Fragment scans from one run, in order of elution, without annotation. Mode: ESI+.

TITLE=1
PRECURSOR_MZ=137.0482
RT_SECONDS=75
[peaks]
134.978=65
127.995=74
126.012=88
125.010=284
124.035=93
123.990=144
121.968=54
121.037=77
121.006=101
119.005=82
118.944=67
117.000=131
116.063=100
116.003=999
114.985=74
109.011=103
108.994=74
106.998=971
102.950=82
97.993=659
97.903=82
91.001=69
90.985=80
$$$$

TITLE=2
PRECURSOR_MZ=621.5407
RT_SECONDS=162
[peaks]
566.983=70
509.110=62
497.872=71
486.860=70
469.887=84
434.033=81
352.188=73
339.148=79
338.155=91
338.088=70
337.175=102
336.175=612
325.146=68
323.163=110
323.036=65
322.161=999
320.141=81
311.108=68
309.179=170
309.152=98
308.144=617
307.150=62
306.167=84
306.124=63
306.094=101
290.134=186
289.987=71
288.118=62
278.697=68
262.151=90
228.943=70
218.047=70
213.098=68
212.199=60
201.042=63
182.096=70
$$$$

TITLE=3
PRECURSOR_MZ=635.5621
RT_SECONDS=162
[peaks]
615.360=78
599.159=95
514.670=75
458.091=73
444.111=99
414.156=90
354.185=78
354.144=78
352.181=172
339.159=105
338.161=198
337.175=226
337.141=95
336.176=969
336.127=149
324.174=162
324.137=103
324.053=84
323.168=246
322.161=999
321.311=93
321.161=108
320.152=82
306.174=77
305.156=71
304.144=78
292.160=92
290.132=172
279.122=95
276.114=75
239.122=69
236.012=88
226.945=78
183.986=84
140.931=84
140.068=73
$$$$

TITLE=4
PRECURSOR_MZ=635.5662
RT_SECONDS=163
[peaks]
600.167=54
559.046=55
549.419=62
448.781=52
435.173=65
414.260=64
391.170=64
387.299=80
384.894=59
353.177=106
352.188=55
352.102=56
351.154=59
349.195=64
339.164=116
338.156=126
338.117=56
337.184=234
337.130=52
336.176=999
334.156=52
333.124=52
324.147=65
323.164=131
323.129=59
322.161=545
320.145=56
318.164=52
307.955=56
292.156=57
274.131=55
265.133=54
262.139=124
249.969=64
231.080=59
162.912=82
$$$$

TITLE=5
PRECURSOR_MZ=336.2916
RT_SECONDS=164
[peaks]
334.199=333
334.158=423
320.195=326
320.163=326
314.142=361
304.136=416
295.225=416
291.191=368
290.133=604
286.099=368
279.055=354
275.988=632
274.137=562
268.034=340
263.169=361
257.977=826
247.135=410
246.102=319
243.138=354
232.078=437
229.096=312
221.865=333
211.150=410
201.052=326
197.970=999
194.080=312
180.100=410
179.959=569
167.003=375
158.074=319
151.144=333
147.099=319
145.026=333
135.050=312
129.086=396
126.030=368
$$$$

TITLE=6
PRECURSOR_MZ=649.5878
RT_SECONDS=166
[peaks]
646.357=75
639.073=70
570.350=68
520.757=75
471.054=72
466.991=72
455.138=67
421.165=65
413.110=70
371.129=72
354.196=82
352.220=101
350.162=100
350.076=109
341.158=64
339.146=64
338.162=114
337.178=490
336.177=999
335.185=64
335.109=89
334.164=103
333.134=139
324.141=82
322.164=241
320.180=104
318.163=104
306.131=78
304.150=171
295.204=70
282.904=82
269.956=76
246.107=75
237.027=76
188.116=68
155.106=79
$$$$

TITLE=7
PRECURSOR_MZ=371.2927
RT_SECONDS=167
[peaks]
369.200=655
339.121=645
326.766=552
325.174=562
323.136=531
317.105=468
301.187=593
294.159=458
292.023=468
289.032=520
282.048=458
263.127=458
262.150=479
255.084=676
254.135=999
253.121=531
250.167=458
249.918=531
249.230=448
237.126=572
217.040=593
214.914=968
213.127=448
213.034=489
190.086=531
189.132=531
188.991=479
179.069=479
173.072=448
171.099=468
167.104=520
161.058=500
159.971=489
138.998=500
119.089=531
107.048=479
$$$$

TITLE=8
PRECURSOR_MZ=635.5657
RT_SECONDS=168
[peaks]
633.371=110
608.791=92
583.297=94
538.341=92
519.161=83
488.106=86
468.084=86
448.203=96
434.177=88
426.840=79
404.069=86
387.087=92
366.178=92
352.146=83
346.167=86
337.178=160
336.177=999
334.174=85
324.142=127
322.161=156
321.071=85
320.179=127
320.095=85
318.161=154
314.195=81
288.156=113
275.143=85
272.079=94
250.116=104
246.133=88
245.079=83
224.023=94
220.097=83
216.074=117
215.147=86
150.985=85
$$$$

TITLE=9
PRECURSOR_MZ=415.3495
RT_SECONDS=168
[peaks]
406.183=75
377.141=87
376.666=74
358.154=75
357.074=97
338.165=120
338.121=72
337.181=262
336.177=999
335.160=84
326.104=75
324.206=80
319.151=82
300.279=75
299.139=82
295.146=79
280.100=82
272.118=70
268.158=70
264.996=70
250.116=100
246.158=74
237.110=159
231.049=70
226.103=77
223.109=70
220.100=121
219.098=811
218.973=97
218.853=84
217.991=70
205.104=70
193.014=70
162.060=75
135.076=72
121.063=80
$$$$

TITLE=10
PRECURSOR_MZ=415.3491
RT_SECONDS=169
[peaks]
413.264=56
399.665=56
392.158=54
371.152=51
363.179=58
352.053=51
351.250=58
351.135=52
342.221=52
337.182=351
336.177=999
335.162=82
275.992=54
258.938=51
253.143=53
246.117=50
243.083=50
237.106=98
236.982=68
232.078=57
225.072=50
221.146=53
221.104=72
219.095=461
215.939=61
200.240=59
195.065=52
192.064=51
183.112=58
173.096=59
164.115=69
162.055=54
159.039=60
150.099=51
144.090=58
118.920=58
$$$$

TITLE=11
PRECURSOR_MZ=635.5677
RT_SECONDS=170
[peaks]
632.323=77
552.309=71
541.300=72
539.010=71
515.278=80
504.351=87
454.154=77
442.978=78
408.172=80
399.175=71
356.953=81
338.165=83
337.182=242
337.127=71
336.177=999
331.122=77
327.100=69
324.115=134
323.133=103
323.100=75
322.160=305
321.110=72
320.182=261
319.209=71
318.166=137
312.170=69
310.082=78
289.141=86
288.991=95
282.934=69
278.132=80
266.180=69
261.127=69
256.077=78
213.092=78
138.092=71
$$$$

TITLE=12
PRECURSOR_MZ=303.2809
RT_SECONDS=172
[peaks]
301.282=480
301.155=529
300.779=979
300.278=999
289.988=500
278.994=587
277.973=675
275.109=470
271.120=509
266.224=597
266.188=470
266.140=519
263.139=519
262.146=500
258.019=500
257.186=470
234.085=568
226.174=480
216.116=500
208.092=490
207.096=529
205.120=548
203.051=597
196.107=558
187.025=480
177.092=539
175.842=480
173.129=715
163.069=646
163.033=500
149.096=490
133.109=519
117.069=480
109.097=480
107.082=529
$$$$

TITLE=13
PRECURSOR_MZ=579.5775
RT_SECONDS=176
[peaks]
577.348=999
577.239=464
566.310=375
553.128=318
529.738=305
522.449=324
504.294=318
504.260=528
476.700=382
471.264=426
469.473=324
462.505=331
444.249=363
444.136=312
417.662=318
409.142=458
402.999=369
398.684=318
365.266=305
355.157=324
351.193=331
348.283=299
320.161=337
313.179=305
310.108=350
292.161=312
283.151=312
263.088=305
238.973=337
238.091=331
213.019=299
210.113=318
208.145=299
187.146=452
135.057=312
109.065=401
$$$$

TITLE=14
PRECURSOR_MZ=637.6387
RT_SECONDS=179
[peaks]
635.399=325
635.362=196
635.061=210
624.365=202
617.765=141
601.345=130
526.236=230
513.253=155
481.210=147
480.841=144
449.714=130
444.237=144
431.872=147
423.035=135
403.666=176
389.257=127
359.222=135
351.204=135
331.190=274
330.175=328
329.174=999
290.182=155
273.149=135
264.193=216
264.076=135
257.144=144
255.186=141
254.928=130
243.110=130
238.140=130
225.122=130
178.122=138
178.098=130
171.115=219
161.057=130
113.057=167
$$$$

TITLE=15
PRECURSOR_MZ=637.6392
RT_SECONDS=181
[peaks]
635.793=290
635.485=264
635.399=999
629.407=259
562.301=264
506.200=274
504.263=300
500.258=279
494.759=269
431.293=274
426.283=228
359.199=259
348.186=238
337.253=233
329.179=373
321.131=228
293.200=228
289.176=279
285.106=233
279.124=223
278.087=248
257.195=228
224.123=259
217.104=233
205.016=238
174.108=223
170.964=290
168.065=233
167.083=248
163.039=233
161.098=223
158.082=223
132.876=259
131.091=243
109.100=274
107.972=223
$$$$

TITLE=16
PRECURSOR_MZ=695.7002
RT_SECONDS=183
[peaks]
681.404=605
679.381=774
678.928=661
651.178=633
642.348=647
627.925=633
620.260=633
604.293=619
581.315=591
529.189=577
509.253=633
473.218=605
467.259=661
456.219=661
452.207=633
423.113=689
391.254=745
359.214=619
349.204=703
345.163=689
330.190=577
313.210=605
300.209=591
291.098=999
283.168=774
277.063=718
224.132=647
213.036=718
208.119=745
190.946=577
177.056=689
175.104=633
171.104=760
145.095=577
95.075=619
92.953=675
$$$$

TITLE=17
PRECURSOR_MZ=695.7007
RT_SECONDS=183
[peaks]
693.434=604
693.325=752
692.052=617
677.386=839
659.369=592
617.221=604
585.530=629
582.626=579
577.823=579
573.271=740
566.228=715
560.228=579
556.987=690
505.238=617
505.166=913
501.265=629
483.166=567
480.807=641
474.191=727
471.286=629
455.247=604
453.724=690
435.220=604
404.155=814
399.170=617
381.173=617
374.012=629
366.207=999
360.226=666
308.202=579
273.179=579
257.194=629
229.141=641
193.091=641
181.052=653
122.101=629
$$$$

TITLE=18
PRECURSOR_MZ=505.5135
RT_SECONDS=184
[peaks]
503.323=999
503.226=728
503.129=628
502.790=756
474.223=813
472.738=756
470.219=585
467.247=685
461.108=699
457.002=571
445.219=571
443.160=713
434.714=856
431.215=571
423.261=628
404.955=756
395.105=571
367.655=642
361.231=685
353.135=799
348.053=856
339.065=571
288.081=699
278.207=571
268.046=628
259.139=585
255.056=685
251.136=770
233.137=599
230.088=571
191.070=671
171.962=770
149.021=599
144.079=585
124.989=742
113.022=770
$$$$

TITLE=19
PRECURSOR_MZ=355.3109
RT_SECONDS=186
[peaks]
353.652=388
353.265=682
353.220=484
353.154=555
352.653=412
352.119=420
346.659=452
334.668=420
331.675=404
325.094=404
312.043=404
310.130=412
301.273=404
301.093=428
298.121=412
295.175=500
294.179=404
292.223=373
288.921=999
280.222=539
277.142=420
276.117=396
263.140=412
237.990=396
220.932=698
210.226=492
205.122=388
184.131=381
179.066=428
170.114=412
161.096=452
153.059=373
133.044=396
109.101=507
56.072=420
$$$$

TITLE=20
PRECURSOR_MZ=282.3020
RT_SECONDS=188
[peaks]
251.112=478
250.211=443
249.106=999
246.114=495
246.086=478
245.974=504
241.216=495
239.045=408
237.184=426
230.043=426
223.098=426
219.097=365
214.180=365
212.036=400
206.117=382
205.123=591
203.101=530
196.065=382
193.072=374
192.065=443
189.068=556
183.018=426
181.988=374
177.119=365
177.093=391
165.122=426
162.977=443
157.188=434
157.106=513
152.958=356
134.954=417
133.067=417
131.109=382
128.056=382
109.061=426
$$$$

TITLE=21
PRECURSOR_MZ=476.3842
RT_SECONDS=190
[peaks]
474.219=999
473.324=709
473.216=645
464.701=854
458.183=661
442.249=741
434.716=645
434.243=628
421.958=628
415.021=709
407.861=773
401.305=999
391.260=709
381.132=758
363.680=983
362.891=709
362.666=806
355.436=854
339.909=613
339.198=628
332.655=790
317.055=741
282.222=758
266.141=822
246.042=758
230.074=613
225.135=838
188.934=645
184.075=613
176.898=773
176.041=725
168.959=709
163.085=645
160.073=886
147.061=693
123.007=645
$$$$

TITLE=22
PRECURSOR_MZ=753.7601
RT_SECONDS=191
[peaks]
751.414=568
751.373=999
750.318=379
738.450=482
727.900=431
721.340=482
689.394=413
680.188=422
649.766=431
615.816=534
609.802=500
535.730=396
494.191=396
467.043=448
440.064=379
431.821=379
423.206=457
406.147=388
383.093=448
345.164=448
335.186=379
322.050=405
321.147=396
318.094=388
305.064=474
301.098=448
285.098=370
282.202=388
264.191=474
264.135=396
255.178=508
251.179=370
226.955=758
225.131=388
181.120=388
107.961=448
$$$$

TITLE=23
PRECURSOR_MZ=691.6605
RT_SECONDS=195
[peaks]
689.404=999
687.354=470
683.182=450
680.864=519
624.510=529
617.315=431
608.193=549
576.790=460
565.770=470
562.693=480
554.805=519
532.040=509
525.223=490
518.133=470
496.775=519
451.268=450
424.182=450
422.266=460
417.259=431
405.150=450
383.129=450
365.148=480
335.219=509
288.925=480
277.138=509
271.218=431
268.959=519
265.101=460
261.765=470
233.160=431
226.950=950
180.070=617
155.981=460
135.997=421
135.112=421
122.067=460
$$$$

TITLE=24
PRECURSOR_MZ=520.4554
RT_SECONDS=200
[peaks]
518.793=701
518.228=868
492.204=678
490.180=607
478.163=844
475.265=595
474.186=559
471.105=559
467.269=559
461.191=618
437.940=654
419.907=595
416.290=582
409.948=582
408.230=785
399.083=571
373.224=607
367.106=547
337.122=547
319.212=618
295.221=559
295.111=582
294.858=595
275.159=547
253.041=571
251.094=547
236.204=547
209.136=535
192.100=999
184.058=571
173.080=547
171.052=535
164.105=725
151.073=582
111.843=559
93.071=547
$$$$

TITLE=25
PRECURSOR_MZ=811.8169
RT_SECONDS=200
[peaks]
809.524=649
809.357=783
808.438=683
756.254=583
708.447=683
701.330=633
701.246=633
683.398=733
680.327=583
654.333=949
644.824=799
639.368=816
635.355=616
565.356=600
540.271=766
531.111=583
522.784=700
457.246=683
455.314=666
442.227=600
393.166=700
381.181=733
343.133=583
300.147=600
292.063=583
290.145=616
230.142=649
215.147=633
209.101=866
206.102=633
184.087=999
$$$$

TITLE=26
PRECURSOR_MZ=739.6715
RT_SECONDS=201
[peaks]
736.391=95
735.365=74
697.478=99
679.372=87
665.030=97
663.999=114
648.255=77
592.312=95
578.327=83
524.227=110
521.283=79
510.189=87
506.130=74
500.064=77
499.259=199
478.559=91
455.248=95
455.146=112
435.952=89
430.254=87
405.136=126
399.218=108
397.244=72
382.204=319
381.203=999
359.226=89
290.158=83
267.157=83
252.140=89
251.157=110
247.166=93
227.097=85
225.161=79
222.090=105
210.075=74
209.119=114
$$$$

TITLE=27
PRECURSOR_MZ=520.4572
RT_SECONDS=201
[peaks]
518.407=656
517.281=856
509.484=685
508.712=671
508.245=642
504.319=671
495.798=685
488.250=642
483.670=656
480.477=785
455.163=785
449.307=870
443.163=999
439.691=656
424.917=685
394.885=742
391.204=814
389.023=856
364.925=699
345.711=656
324.144=656
318.104=642
308.866=742
299.155=685
279.909=656
265.258=728
262.143=671
252.956=628
247.088=728
200.978=671
192.097=671
185.012=656
165.085=685
164.105=656
136.113=642
111.879=656
$$$$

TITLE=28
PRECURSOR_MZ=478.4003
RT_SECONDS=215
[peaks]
476.213=930
475.324=999
475.209=452
462.201=401
446.782=359
431.173=546
429.885=410
427.105=393
423.211=435
418.858=410
397.053=341
381.157=478
377.958=470
370.177=546
366.916=341
365.205=350
362.412=393
353.172=341
350.894=444
347.251=350
342.175=350
325.657=359
318.927=401
318.092=401
308.823=359
292.032=384
285.109=444
270.040=452
263.188=427
243.138=350
243.110=341
229.125=384
211.034=435
181.124=435
155.109=487
128.067=376
$$$$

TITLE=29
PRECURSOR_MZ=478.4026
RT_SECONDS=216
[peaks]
476.329=756
476.286=331
476.246=439
476.212=385
475.701=371
475.343=999
475.312=507
470.710=331
454.295=344
446.285=324
439.147=317
437.135=338
436.719=317
415.031=311
411.172=331
403.186=324
388.879=331
373.177=358
368.926=344
368.219=344
330.939=365
330.146=311
317.060=365
315.729=344
298.185=317
293.143=351
286.876=311
267.030=331
265.157=311
260.136=378
236.194=304
212.107=324
211.141=324
207.072=324
185.085=344
107.048=331
$$$$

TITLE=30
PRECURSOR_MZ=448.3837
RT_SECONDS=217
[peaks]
446.786=812
446.659=500
446.280=999
446.239=462
439.209=512
434.290=487
430.248=500
419.241=562
419.180=462
395.219=500
385.188=500
381.075=687
369.040=462
367.811=524
351.233=475
347.136=712
320.111=562
315.881=587
299.110=550
286.212=462
272.035=462
270.131=449
261.136=849
219.137=512
214.913=562
212.052=674
196.077=574
182.023=600
168.041=500
165.078=550
163.143=562
158.999=475
158.024=449
133.101=475
118.026=512
109.100=562
$$$$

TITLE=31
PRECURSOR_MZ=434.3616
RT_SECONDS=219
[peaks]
432.697=661
432.280=745
431.218=647
422.498=689
418.275=760
416.044=619
404.217=647
402.159=633
401.238=675
398.342=760
396.434=633
380.806=816
378.128=647
377.177=619
366.879=619
364.118=703
357.740=718
356.195=999
352.173=689
323.924=745
321.201=886
300.301=619
292.974=647
285.852=605
273.151=605
261.067=718
253.009=872
227.958=661
223.147=718
196.105=914
194.121=816
185.136=633
146.091=633
130.065=745
128.112=633
109.062=718
$$$$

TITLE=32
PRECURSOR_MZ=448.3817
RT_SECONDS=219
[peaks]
446.791=999
445.272=389
445.238=589
445.201=389
431.098=411
427.445=422
418.056=466
414.653=589
414.236=489
411.959=455
388.204=400
373.134=389
370.992=500
362.176=411
355.174=444
351.136=400
343.194=455
331.218=322
323.190=433
322.683=466
321.237=489
320.096=522
314.863=444
313.083=411
269.183=411
244.038=400
237.167=455
223.932=500
214.910=444
194.984=455
173.127=477
165.088=389
131.843=711
105.027=433
$$$$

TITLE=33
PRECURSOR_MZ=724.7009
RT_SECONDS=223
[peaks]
721.309=48
690.991=46
677.992=48
647.312=45
631.227=43
630.083=46
587.131=50
578.834=42
505.817=43
492.811=48
478.320=43
451.224=43
441.304=41
441.262=42
439.198=143
438.191=520
437.193=999
436.200=112
435.213=274
434.207=479
425.780=45
421.226=60
415.163=48
382.209=48
377.226=45
357.059=49
324.103=42
311.198=46
310.232=50
305.165=55
287.067=50
281.177=55
232.225=45
187.153=51
161.103=59
153.810=41
$$$$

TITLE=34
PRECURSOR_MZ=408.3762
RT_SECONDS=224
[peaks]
380.198=999
370.211=70
369.709=45
369.223=144
362.195=68
344.214=41
342.906=59
316.022=41
314.034=48
298.222=45
292.116=41
270.245=45
254.048=41
253.110=56
214.916=43
202.061=94
185.035=136
185.011=45
184.074=44
184.050=170
167.052=53
167.025=40
166.039=65
157.037=65
149.059=153
148.076=54
140.055=50
131.048=75
130.064=43
121.064=69
120.079=45
115.110=52
113.093=42
103.121=45
103.052=49
99.018=44
$$$$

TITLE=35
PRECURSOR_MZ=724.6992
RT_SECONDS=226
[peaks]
721.491=22
706.407=20
616.946=22
472.182=21
464.225=25
456.208=20
441.291=20
440.197=29
440.067=20
439.201=37
438.287=20
438.195=330
438.002=21
437.193=999
436.206=69
436.015=21
435.206=56
434.208=117
394.186=26
382.146=20
376.179=24
375.157=24
374.187=25
373.952=22
373.167=24
367.176=20
363.183=23
351.892=22
347.134=21
311.162=22
310.236=37
284.108=24
265.098=22
213.026=20
169.903=22
95.049=23
$$$$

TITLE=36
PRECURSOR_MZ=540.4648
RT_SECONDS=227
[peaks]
538.260=494
525.262=280
524.246=801
522.261=999
510.305=220
506.246=225
500.219=236
498.502=225
496.200=242
489.499=214
479.852=225
467.214=230
465.791=230
464.194=230
463.235=258
462.246=302
453.432=203
447.802=214
444.104=198
435.508=274
419.304=214
399.250=220
338.853=220
310.226=198
279.195=203
260.087=220
252.831=198
252.129=220
238.173=230
223.092=236
211.093=247
184.027=242
164.859=274
162.038=242
155.011=258
131.047=214
$$$$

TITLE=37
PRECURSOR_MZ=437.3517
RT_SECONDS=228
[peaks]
435.267=86
435.209=730
434.206=999
412.207=86
405.232=81
401.726=74
381.189=89
378.153=78
372.252=89
367.152=80
361.974=78
349.201=92
348.722=78
335.243=85
334.195=94
323.196=100
318.161=80
312.135=80
310.236=211
269.084=74
261.098=74
233.068=80
223.175=80
222.156=96
187.068=81
184.052=74
184.003=75
181.086=81
170.110=75
161.097=86
154.054=86
149.137=72
144.092=88
135.049=72
128.154=74
127.072=77
$$$$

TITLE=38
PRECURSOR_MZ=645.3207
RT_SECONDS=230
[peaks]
641.002=43
612.110=101
611.105=323
610.114=223
609.109=522
568.122=43
567.113=49
565.122=110
556.208=49
541.065=57
539.057=98
527.858=43
512.857=63
495.077=102
487.089=45
479.072=49
446.199=43
437.199=56
436.128=43
413.083=78
412.074=533
411.080=279
410.079=999
392.066=50
389.878=49
375.114=44
368.087=112
366.089=143
355.190=49
354.045=45
352.034=67
325.231=41
316.065=56
241.924=45
222.019=263
121.106=54
$$$$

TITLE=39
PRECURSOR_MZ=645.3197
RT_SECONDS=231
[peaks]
629.392=68
613.118=57
612.102=76
611.110=343
610.114=237
609.112=447
598.395=45
576.691=45
565.122=83
542.062=51
540.075=44
539.071=93
538.150=43
497.247=52
484.294=44
477.289=42
413.082=70
412.078=265
411.085=164
410.081=999
368.087=52
367.090=70
366.089=137
358.197=42
356.190=48
355.186=47
340.189=45
340.039=57
308.151=47
308.046=52
303.052=51
289.916=53
251.171=51
246.087=43
226.948=46
222.018=204
$$$$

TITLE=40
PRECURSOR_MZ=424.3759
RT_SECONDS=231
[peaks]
422.252=202
410.227=110
409.228=520
408.230=999
406.210=155
396.219=88
379.173=97
355.658=105
349.180=103
345.409=85
337.880=85
321.175=103
318.123=94
310.237=219
303.125=109
295.174=92
286.127=99
285.182=85
228.141=86
228.045=101
204.057=147
202.060=445
191.072=94
186.047=86
184.073=90
184.051=307
171.059=99
167.025=103
166.038=127
157.070=101
141.030=86
140.069=97
114.096=85
110.106=116
105.070=97
72.028=94
$$$$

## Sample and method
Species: Cyanobacteria
Mass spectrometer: maXis
Preparation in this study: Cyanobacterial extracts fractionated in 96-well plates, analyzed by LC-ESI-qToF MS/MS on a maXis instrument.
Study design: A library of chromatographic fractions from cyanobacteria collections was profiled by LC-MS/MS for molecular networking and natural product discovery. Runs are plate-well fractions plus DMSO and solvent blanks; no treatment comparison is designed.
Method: LC-ESI-qToF MS/MS, maXis
Study: Cyanobacteria
